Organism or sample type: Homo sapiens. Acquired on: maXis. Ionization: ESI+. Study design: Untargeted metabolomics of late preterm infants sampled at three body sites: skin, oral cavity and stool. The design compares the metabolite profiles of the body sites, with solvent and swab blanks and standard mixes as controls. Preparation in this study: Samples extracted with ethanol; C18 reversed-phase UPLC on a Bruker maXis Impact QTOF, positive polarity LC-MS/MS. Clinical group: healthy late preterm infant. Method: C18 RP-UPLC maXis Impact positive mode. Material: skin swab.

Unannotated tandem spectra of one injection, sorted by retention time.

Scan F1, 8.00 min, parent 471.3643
<pre>
95.088|35.1
121.101|24.1
369.320|24.1
383.333|27.2
411.331|100.0
412.333|37.9
437.352|23.9
469.342|46.9
</pre>

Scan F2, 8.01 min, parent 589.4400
<pre>
411.369|50.5
412.374|11.9
429.383|2.1
558.031|2.1
587.415|1.5
589.440|100.0
</pre>

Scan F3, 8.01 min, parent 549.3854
<pre>
149.063|1.9
233.079|1.9
337.110|8.0
494.013|2.0
546.312|2.1
546.415|25.5
547.367|7.5
547.420|6.1
549.386|100.0
</pre>

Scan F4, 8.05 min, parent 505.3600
<pre>
101.062|2.3
199.096|2.5
501.384|2.9
502.388|63.0
503.303|2.0
503.389|17.9
505.359|100.0
</pre>

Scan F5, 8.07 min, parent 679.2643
<pre>
337.109|58.5
338.114|7.5
365.141|100.0
366.146|20.5
367.156|2.2
676.449|3.2
677.495|50.1
</pre>

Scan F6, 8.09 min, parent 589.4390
<pre>
411.369|87.9
412.373|20.6
413.378|2.9
429.381|3.4
558.017|2.3
586.065|2.1
589.438|100.0
</pre>

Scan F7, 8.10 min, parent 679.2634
<pre>
337.110|46.2
338.112|9.3
365.143|100.0
366.144|19.0
367.141|2.6
514.419|3.6
677.493|53.6
</pre>

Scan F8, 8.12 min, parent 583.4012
<pre>
267.162|2.2
337.107|2.2
475.996|2.4
558.023|9.2
580.403|2.5
580.897|2.1
581.302|3.5
581.358|3.9
581.401|3.2
583.402|100.0
</pre>

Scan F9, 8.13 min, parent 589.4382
<pre>
317.169|1.7
337.114|2.1
411.367|14.8
412.369|2.7
558.027|2.4
586.056|2.1
587.322|1.7
587.404|2.2
589.438|100.0
</pre>

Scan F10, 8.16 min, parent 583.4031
<pre>
118.096|2.0
177.112|2.1
267.159|2.4
558.032|10.7
580.363|2.5
580.404|2.5
581.305|2.2
581.396|2.5
583.402|100.0
</pre>

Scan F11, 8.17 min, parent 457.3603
<pre>
81.073|1.7
149.065|2.4
199.027|2.8
215.148|2.0
217.042|1.6
393.354|2.3
421.351|4.8
422.359|3.1
437.347|5.3
455.361|10.8
457.359|100.0
</pre>

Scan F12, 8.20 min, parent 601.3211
<pre>
159.022|1.0
177.030|3.3
179.070|11.2
197.080|1.2
213.032|1.2
215.048|1.4
231.044|1.0
233.094|1.0
241.025|1.7
259.038|16.5
260.042|1.9
315.101|39.0
316.105|4.7
317.108|0.9
333.112|0.9
369.113|1.3
371.130|1.2
397.114|1.0
415.120|1.1
427.194|2.5
443.190|3.4
445.200|1.7
471.183|10.0
472.186|2.3
489.196|1.4
499.252|11.8
500.255|2.8
501.268|4.5
502.269|1.5
527.246|17.6
528.249|3.3
545.259|18.3
546.261|3.8
599.420|1.2
599.456|1.9
601.321|100.0
</pre>

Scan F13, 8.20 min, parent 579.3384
<pre>
145.007|2.0
152.997|5.1
162.981|7.2
180.992|45.3
191.013|3.3
199.002|8.5
216.993|5.7
219.008|8.2
235.003|33.6
236.007|2.9
237.057|8.9
244.988|17.3
262.999|100.0
264.001|9.7
275.071|2.4
281.012|4.5
291.068|4.0
293.119|4.1
319.063|15.4
337.072|3.3
375.125|4.2
393.136|6.1
449.200|7.9
</pre>

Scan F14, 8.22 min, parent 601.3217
<pre>
159.021|1.0
177.030|2.6
179.070|12.2
180.075|1.0
197.082|1.5
213.033|0.9
215.048|1.1
233.090|0.8
241.027|1.2
259.038|14.0
260.041|1.3
287.105|0.8
315.102|39.7
316.106|4.0
369.113|0.9
371.129|0.9
397.109|1.5
415.122|1.0
425.175|0.8
427.193|1.9
443.189|3.3
445.202|1.5
453.171|0.8
471.184|9.7
472.189|2.2
499.252|10.3
500.257|2.6
501.266|4.1
502.270|1.1
527.247|15.0
528.252|4.2
545.258|17.6
546.262|4.6
601.322|100.0
</pre>

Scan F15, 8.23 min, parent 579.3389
<pre>
145.007|2.2
152.997|7.1
162.982|6.7
180.992|40.7
181.995|3.4
191.014|3.6
199.003|9.5
216.992|9.3
219.007|8.6
235.003|33.0
236.007|2.5
237.056|9.3
244.989|21.7
262.999|100.0
264.003|10.8
275.069|2.5
281.010|3.4
291.066|3.5
293.117|3.6
319.062|15.2
320.065|2.1
337.072|2.7
347.132|2.7
375.126|5.5
393.138|5.2
449.202|7.9
</pre>

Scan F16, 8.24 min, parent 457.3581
<pre>
127.039|5.3
149.062|3.4
153.018|4.4
199.027|13.6
457.357|100.0
</pre>

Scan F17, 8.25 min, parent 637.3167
<pre>
147.119|8.1
239.049|4.9
295.111|2.7
337.029|21.7
338.030|3.1
393.093|31.9
394.097|5.3
469.125|4.0
525.189|31.0
526.195|9.3
581.253|100.0
582.256|33.3
583.255|5.6
637.316|40.9
</pre>

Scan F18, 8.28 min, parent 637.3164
<pre>
147.119|8.3
239.051|2.5
295.113|2.7
337.028|29.3
338.031|4.5
393.092|38.9
394.096|5.7
469.125|5.3
525.189|32.7
526.193|10.1
581.253|100.0
582.255|30.6
583.260|6.4
637.315|32.3
</pre>

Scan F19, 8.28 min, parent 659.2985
<pre>
136.064|2.2
391.162|1.6
657.467|10.3
659.298|100.0
</pre>

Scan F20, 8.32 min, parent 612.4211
<pre>
143.041|1.7
159.118|1.7
179.070|2.9
269.135|2.1
283.269|3.6
315.103|2.5
317.178|3.1
515.244|1.9
609.403|2.9
609.914|1.7
610.348|2.2
612.423|100.0
</pre>

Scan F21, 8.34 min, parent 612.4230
<pre>
179.078|1.4
269.139|1.8
283.270|1.9
315.103|2.1
317.176|2.5
337.110|2.8
609.334|2.3
609.425|2.8
610.348|1.5
612.422|100.0
</pre>

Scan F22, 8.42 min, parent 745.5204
<pre>
337.105|2.7
743.458|3.3
745.517|100.0
</pre>

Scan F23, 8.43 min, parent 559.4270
<pre>
337.105|5.6
557.353|5.1
559.428|100.0
</pre>

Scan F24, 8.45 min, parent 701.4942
<pre>
337.108|4.6
365.139|4.7
699.407|2.1
699.458|2.6
701.492|100.0
</pre>

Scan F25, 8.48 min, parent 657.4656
<pre>
337.113|2.4
338.113|2.3
655.424|2.4
657.465|100.0
</pre>

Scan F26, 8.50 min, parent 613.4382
<pre>
317.173|5.1
337.108|3.4
427.363|2.1
610.457|1.9
611.415|29.0
611.918|28.0
613.438|100.0
</pre>

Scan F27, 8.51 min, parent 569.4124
<pre>
101.063|1.9
102.094|1.9
123.119|3.4
311.298|3.7
368.357|14.2
369.370|3.7
566.359|2.3
567.371|2.7
569.411|100.0
</pre>

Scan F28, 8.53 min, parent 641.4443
<pre>
325.199|5.1
337.113|3.9
389.254|2.0
638.455|2.0
639.433|3.8
639.904|2.0
641.444|100.0
</pre>

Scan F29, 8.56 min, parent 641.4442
<pre>
89.059|1.1
313.205|1.2
325.204|4.1
337.110|1.8
447.296|1.1
639.333|1.3
639.375|1.8
639.432|2.4
641.443|100.0
</pre>

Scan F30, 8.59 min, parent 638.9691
<pre>
325.201|63.6
337.104|100.0
389.269|64.3
635.447|68.9
635.498|86.1
637.396|84.8
637.440|72.9
</pre>

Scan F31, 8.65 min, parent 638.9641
<pre>
115.078|37.3
117.092|48.0
325.207|100.0
337.103|88.2
353.190|56.9
581.287|47.6
635.507|61.3
637.352|78.9
637.456|59.3
</pre>

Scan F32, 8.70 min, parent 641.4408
<pre>
115.076|5.6
305.164|6.1
325.206|9.3
326.211|3.6
638.467|3.6
639.424|5.6
641.445|100.0
</pre>

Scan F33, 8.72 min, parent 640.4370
<pre>
325.212|7.0
337.113|5.9
637.458|7.6
637.511|7.4
640.434|100.0
</pre>

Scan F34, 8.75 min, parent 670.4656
<pre>
331.218|1.1
365.140|1.6
447.302|1.2
563.382|1.2
667.411|2.8
667.522|3.8
668.401|1.9
668.518|2.1
670.465|100.0
</pre>

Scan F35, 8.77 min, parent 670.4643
<pre>
117.091|1.3
157.102|1.0
175.133|1.0
325.211|0.9
365.144|0.9
622.039|0.9
667.422|3.1
667.517|2.1
667.950|0.9
668.427|1.3
668.528|1.1
670.463|100.0
</pre>

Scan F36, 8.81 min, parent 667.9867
<pre>
117.088|41.6
157.107|58.4
365.140|41.1
389.254|53.9
447.303|56.9
505.353|38.6
664.480|84.1
665.432|100.0
665.497|84.6
</pre>

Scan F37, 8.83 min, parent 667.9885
<pre>
117.092|67.8
505.346|55.4
621.417|46.3
665.505|100.0
</pre>

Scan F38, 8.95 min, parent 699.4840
<pre>
117.092|1.1
175.142|2.3
331.219|1.2
337.111|4.0
389.252|1.1
447.299|1.1
679.461|1.5
697.460|1.4
699.484|100.0
</pre>

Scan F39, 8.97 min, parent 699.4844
<pre>
117.093|1.6
157.126|0.9
337.107|2.2
338.110|1.0
447.284|0.8
459.330|1.5
699.484|100.0
</pre>

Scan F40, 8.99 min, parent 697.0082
<pre>
117.092|68.6
157.124|66.7
175.142|83.0
186.126|70.5
233.179|78.6
331.210|54.7
337.109|100.0
389.248|77.3
447.308|86.2
505.344|85.5
563.395|56.6
621.427|57.2
693.461|75.5
695.483|88.0
</pre>
